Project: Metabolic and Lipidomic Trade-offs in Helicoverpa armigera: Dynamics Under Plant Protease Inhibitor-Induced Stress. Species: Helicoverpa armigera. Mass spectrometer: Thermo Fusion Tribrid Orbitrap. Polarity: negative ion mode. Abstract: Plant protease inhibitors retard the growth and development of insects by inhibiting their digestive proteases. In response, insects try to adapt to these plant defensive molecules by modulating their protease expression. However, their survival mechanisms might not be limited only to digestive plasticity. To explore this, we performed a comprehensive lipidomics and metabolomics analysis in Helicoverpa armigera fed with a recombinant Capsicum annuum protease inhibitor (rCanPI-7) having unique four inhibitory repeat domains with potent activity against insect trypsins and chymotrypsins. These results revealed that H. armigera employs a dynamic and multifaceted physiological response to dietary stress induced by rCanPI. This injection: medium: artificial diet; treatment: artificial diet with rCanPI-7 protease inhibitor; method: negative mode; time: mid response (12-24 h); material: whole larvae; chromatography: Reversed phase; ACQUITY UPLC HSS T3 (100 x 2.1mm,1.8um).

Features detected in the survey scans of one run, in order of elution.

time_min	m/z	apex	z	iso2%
5.73	785.309	3.4e4	1	-
5.73	853.297	2.5e4	1	-
5.73	648.854	1.9e4	-	-
5.73	532.866	1.8e4	-	-
5.73	528.292	1.5e4	-	-
5.73	438.208	1.4e4	-	-
5.73	989.272	1.4e4	-	-
5.73	1057.259	1.3e4	-	-
5.73	639.306	1.2e4	-	-
5.73	311.202	1.0e4	-	-
5.73	428.962	9.3e3	-	-
5.76	717.322	4.6e4	1	-
5.76	502.331	1.2e4	-	-
5.79	455.211	3.3e4	-	-
5.79	454.203	2.6e4	-	-
5.79	921.284	2.1e4	1	-
5.79	711.407	1.6e4	1	-
5.79	847.383	9.2e3	1	-
5.82	322.905	2.2e4	-	-
5.82	412.289	2.0e4	-	-
5.82	715.371	2.0e4	1	-
5.82	483.195	2.0e4	-	-
5.82	226.966	1.1e4	-	-
5.82	310.174	1.1e4	-	-
5.82	674.124	1.1e4	-	-
5.82	452.872	1.1e4	-	-
5.82	351.254	1.1e4	-	-
5.82	443.224	9.5e3	-	-
5.82	885.104	9.4e3	-	-
5.85	265.148	7.8e4	1	-
5.85	721.538	7.1e4	1	-
5.85	536.885	6.8e4	-	-
5.85	609.511	6.0e4	1	-
5.85	473.283	5.8e4	1	-
5.85	609.475	4.0e4	1	-
5.85	350.843	3.8e4	-	-
5.85	390.902	3.7e4	-	-
5.85	495.316	3.4e4	-	-
5.85	332.922	3.0e4	-	-
5.85	456.114	2.8e4	-	-
5.85	339.200	2.6e4	-	-
5.85	507.316	2.6e4	1	-
5.85	455.102	2.5e4	-	-
5.85	554.806	2.5e4	-	-
5.85	282.856	2.2e4	-	-
5.85	523.364	2.1e4	1	-
5.85	254.917	2.0e4	-	-
5.85	687.158	1.9e4	-	-
5.85	464.879	1.9e4	-	-
5.85	380.166	1.9e4	-	-
5.85	485.258	1.9e4	-	-
5.85	695.522	1.9e4	1	-
5.85	543.300	1.8e4	-	-
5.85	428.294	1.7e4	-	-
5.85	707.475	1.7e4	1	-
5.85	279.242	1.7e4	-	-
5.85	328.904	1.6e4	-	-
5.85	231.932	1.6e4	-	-
5.85	427.164	1.6e4	-	-
5.85	619.171	1.5e4	-	-
5.85	823.133	1.4e4	-	-
5.85	279.240	1.4e4	-	-
5.85	594.866	1.3e4	-	-
5.85	415.208	1.3e4	-	-
5.85	538.149	1.2e4	-	-
5.85	779.395	1.2e4	1	-
5.85	481.354	1.2e4	-	-
5.85	414.127	1.1e4	-	-
5.85	921.394	1.1e4	-	-
5.85	451.343	1.1e4	-	-
5.85	755.146	1.1e4	-	-
5.85	573.359	1.0e4	-	-
5.85	681.141	9.1e3	-	-
5.85	422.162	8.9e3	-	-
5.88	468.897	7.8e4	1	-
5.88	398.132	7.7e4	1	35
5.88	387.115	6.8e4	-	-
5.88	347.221	6.6e4	1	-
5.88	466.167	6.2e4	1	-
5.88	242.944	5.9e4	-	-
5.88	559.474	5.0e4	1	-
5.88	299.919	4.9e4	-	-
5.88	285.244	4.1e4	1	-
5.88	377.164	3.9e4	-	-
5.88	322.914	3.8e4	-	-
5.88	418.831	3.8e4	-	-
5.88	451.115	3.8e4	1	55
5.88	311.169	3.7e4	-	-
5.88	362.941	3.7e4	-	-
5.88	325.184	3.7e4	1	-
5.88	486.818	3.7e4	-	-
5.88	329.153	3.2e4	1	37
5.88	396.891	3.1e4	-	-
5.88	509.331	2.7e4	-	-
5.88	390.892	2.6e4	-	-
5.88	643.420	2.6e4	1	-
5.88	627.425	2.5e4	-	-
5.88	458.880	2.3e4	-	-
5.88	310.747	2.2e4	-	-
5.88	551.183	1.9e4	1	-
5.88	581.456	1.9e4	-	-
5.88	308.746	1.9e4	-	-
5.88	294.954	1.7e4	-	-
5.88	693.549	1.6e4	-	-
5.88	312.743	1.6e4	-	-
5.88	328.169	1.5e4	-	-
5.88	393.187	1.4e4	-	-
5.88	306.746	1.3e4	-	-
5.88	613.154	1.2e4	-	-
5.88	470.161	1.1e4	-	-
5.88	817.117	1.1e4	-	-
5.88	768.483	1.0e4	-	-
5.88	396.157	1.0e4	-	-
5.88	763.400	9.4e3	-	-
5.88	719.564	9.4e3	-	-
5.88	750.475	9.4e3	-	-
5.88	983.360	9.1e3	-	-
5.91	325.239	9.1e4	1	-
5.91	457.113	6.1e4	1	44
5.91	455.113	4.2e4	-	-
5.91	458.889	3.1e4	-	-
5.91	545.385	1.6e4	1	-
5.91	297.153	1.5e4	-	-
5.91	749.129	1.4e4	-	-
5.91	625.470	1.1e4	-	-
5.91	786.494	1.0e4	-	-
5.94	485.069	7.2e4	1	-
5.94	603.115	5.5e4	1	-
5.94	454.114	3.9e4	-	-
5.94	557.109	3.5e4	1	-
5.94	513.064	2.9e4	1	-
5.94	254.927	2.8e4	-	-
5.94	526.877	2.3e4	-	-
5.94	690.781	1.4e4	-	-
5.94	307.747	1.3e4	-	-
5.94	264.935	1.3e4	-	-
5.94	415.286	1.0e4	-	-
5.94	221.155	9.9e3	-	-
5.94	341.233	9.2e3	-	-
5.97	613.316	6.9e4	1	25
5.97	642.396	5.3e4	1	-
5.97	532.302	5.3e4	1	-
5.97	607.460	5.2e4	-	-
5.97	405.161	4.1e4	1	-
5.97	668.278	3.1e4	1	-
5.97	236.106	3.0e4	-	-
5.97	587.432	2.3e4	1	-
5.97	736.265	2.1e4	-	-
5.97	534.154	1.9e4	-	-
5.97	622.793	1.9e4	-	-
5.97	640.334	1.6e4	-	-
5.97	606.136	1.4e4	-	-
5.97	804.253	1.4e4	-	-
5.97	628.428	1.2e4	-	-
5.97	594.854	1.0e4	-	-
5.97	790.526	1.0e4	-	-
5.97	520.860	9.1e3	-	-
6.00	395.153	5.3e4	-	-
6.00	354.302	5.0e4	1	-
6.00	400.909	4.6e4	-	-
6.00	600.290	3.3e4	1	-
6.00	535.356	2.9e4	-	-
6.00	489.305	2.2e4	1	-
6.00	691.332	2.1e4	1	-
6.00	447.146	2.1e4	-	-
6.00	526.867	1.8e4	-	-
6.00	318.952	1.1e4	-	-
6.00	872.240	1.1e4	-	-
6.00	697.446	9.0e3	-	-
6.03	338.197	4.7e4	-	-
6.03	361.163	4.4e4	1	-
6.03	701.512	3.3e4	1	-
6.03	891.121	1.0e4	-	-
6.06	615.391	4.2e4	1	-
6.06	1006.645	3.6e4	1	17
6.06	1028.627	1.8e4	1	-
6.06	920.479	1.6e4	1	-
6.06	695.413	1.1e4	-	-
6.06	452.861	9.0e3	-	-
6.09	608.462	2.2e4	-	-
6.09	534.318	1.8e4	1	-
6.09	511.347	1.6e4	-	-
6.09	738.281	9.5e3	-	-
6.09	481.333	8.9e3	-	-
6.12	757.454	2.2e4	1	-
6.12	711.449	9.2e3	-	-
6.15	490.331	3.2e4	1	-
6.15	494.326	1.5e4	-	-
6.15	602.306	1.3e4	-	-
6.15	569.385	9.6e3	-	-
6.18	402.302	4.1e4	1	-
6.21	408.161	2.1e4	-	-
6.21	891.527	1.0e4	-	-
6.21	528.853	9.6e3	-	-
6.21	582.378	9.0e3	-	-
6.24	719.522	5.3e4	1	-
6.24	368.890	2.8e4	-	-
6.24	645.306	1.4e4	-	-
6.27	477.305	5.5e4	1	-
6.27	238.932	4.6e4	-	-
